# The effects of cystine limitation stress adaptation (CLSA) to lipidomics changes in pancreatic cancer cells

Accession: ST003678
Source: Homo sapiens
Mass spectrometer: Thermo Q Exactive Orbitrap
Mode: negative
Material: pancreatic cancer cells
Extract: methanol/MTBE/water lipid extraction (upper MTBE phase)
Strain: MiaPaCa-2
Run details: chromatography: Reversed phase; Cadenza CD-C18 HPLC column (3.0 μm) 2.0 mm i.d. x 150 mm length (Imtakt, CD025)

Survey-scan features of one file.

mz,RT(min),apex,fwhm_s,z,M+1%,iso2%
561.2199,3.37,4.7e4,16,-,-,-
568.2674,3.40,3.5e5,22,1,34,-
325.1848,3.40,3.0e5,28,1,28,-
384.9358,3.40,1.8e5,10,-,-,-
249.9780,3.40,1.8e5,34,-,-,-
496.3052,3.40,1.6e5,22,-,-,-
288.1820,3.40,1.5e5,20,-,-,-
295.2283,3.40,1.2e5,36,-,-,-
459.1490,3.40,1.1e5,30,-,-,-
207.9319,3.40,1.1e5,15,-,-,-
299.9195,3.40,1.1e5,25,-,-,-
197.9640,3.40,1.0e5,37,-,-,-
457.1702,3.40,9.1e4,22,-,-,-
473.1654,3.40,8.6e4,27,-,-,-
551.2705,3.40,8.1e4,34,-,-,-
545.2227,3.40,5.1e4,42,-,-,-
311.2020,3.45,1.8e5,12,-,-,-
253.1085,3.45,1.1e5,35,-,-,-
431.1559,3.45,1.0e5,20,-,-,-
163.0410,3.45,7.9e4,17,-,-,-
461.1662,3.45,7.5e4,30,-,-,-
293.1795,3.50,5.0e5,17,1,15,-
431.3286,3.50,3.4e5,15,1,23,-
614.3493,3.50,2.0e5,22,-,-,-
409.2368,3.50,1.1e5,15,-,-,-
475.1820,3.50,8.9e4,22,-,-,-
487.2188,3.50,8.1e4,12,-,-,-
174.0861,3.50,8.1e4,16,-,-,-
153.0567,3.50,7.5e4,51,-,-,-
405.1408,3.50,6.7e4,43,-,-,-
451.2667,3.50,6.3e4,25,-,-,-
178.9583,3.53,2.5e5,205,-,-,-
159.9764,3.53,1.8e5,33,-,-,-
585.2573,3.53,7.7e4,20,-,-,-
389.1077,3.53,7.2e4,22,-,-,-
186.1143,3.53,6.9e4,31,-,-,-
243.1968,3.57,5.5e5,15,1,14,-
594.2826,3.57,1.2e5,18,-,-,-
474.8797,3.57,1.1e5,76,-,-,-
577.2881,3.57,7.7e4,39,-,-,-
476.2788,3.62,3.4e5,22,1,29,-
577.2518,3.62,7.9e4,33,-,-,-
549.2177,3.62,7.1e4,11,-,-,-
561.2569,3.62,6.2e4,51,-,-,-
287.1867,3.62,6.0e4,15,-,-,-
407.3286,3.65,5.1e5,15,1,25,-
564.3324,3.65,2.9e5,26,1,33,-
653.3035,3.65,8.4e4,25,-,-,-
469.0301,3.65,6.1e4,20,-,-,-
257.2126,3.71,1.6e5,25,-,-,-
476.3152,3.71,1.2e5,12,-,-,-
232.9449,3.71,7.0e4,75,-,-,-
496.2045,3.71,6.8e4,18,-,-,-
472.8827,3.71,6.3e4,63,-,-,-
274.9962,3.71,5.9e4,15,-,-,-
160.9755,3.74,9.8e4,38,-,-,-
505.1387,3.74,6.5e4,22,-,-,-
583.2621,3.74,5.6e4,46,-,-,-
378.1537,3.78,1.6e5,25,-,-,-
329.2339,3.78,6.4e4,22,-,-,-
555.2673,3.78,5.6e4,44,-,-,-
321.2108,3.78,5.6e4,18,-,-,-
159.9765,3.82,2.5e5,22,-,-,-
408.2528,3.82,1.2e5,22,-,-,-
156.9819,3.82,7.5e4,19,-,-,-
212.9998,3.82,7.4e4,49,-,-,-
328.9041,3.82,6.8e4,10,-,-,-
172.0988,3.82,6.2e4,36,-,-,-
417.1403,3.82,5.8e4,32,-,-,-
447.0971,3.82,5.5e4,24,-,-,-
189.9219,3.86,1.0e5,32,-,-,-
405.0177,3.86,5.8e4,10,-,-,-
509.2609,3.86,5.4e4,14,-,-,-
339.2005,3.91,1.4e5,25,-,-,-
421.2598,3.91,1.1e5,12,-,-,-
526.3147,3.91,1.1e5,14,-,-,-
327.1565,3.91,1.1e5,32,-,-,-
160.9364,3.91,5.7e4,17,-,-,-
402.0072,3.91,5.7e4,32,-,-,-
447.1502,3.91,5.1e4,32,-,-,-
451.2190,3.94,7.9e4,39,-,-,-
503.1755,3.94,7.4e4,95,-,-,-
351.0089,3.94,7.1e4,34,-,-,-
257.0058,3.94,6.1e4,20,-,-,-
390.2868,3.94,6.0e4,9,-,-,-
365.1464,3.94,5.5e4,33,-,-,-
257.0671,3.94,5.3e4,20,-,-,-
423.0082,3.94,5.1e4,38,-,-,-
510.3206,3.97,4.3e5,18,1,29,-
272.2312,3.97,7.0e4,12,-,-,-
175.9603,3.97,6.3e4,30,-,-,-
295.2282,3.97,5.6e4,21,-,-,-
464.2788,3.97,5.3e4,9,-,-,-
352.1255,4.01,8.2e4,39,-,-,-
320.0992,4.01,8.0e4,26,-,-,-
395.3284,4.01,7.6e4,12,-,-,-
227.0556,4.01,5.9e4,37,-,-,-
168.9902,4.01,5.3e4,24,-,-,-
545.2233,4.01,5.3e4,33,-,-,-
366.1408,4.01,5.3e4,27,-,-,-
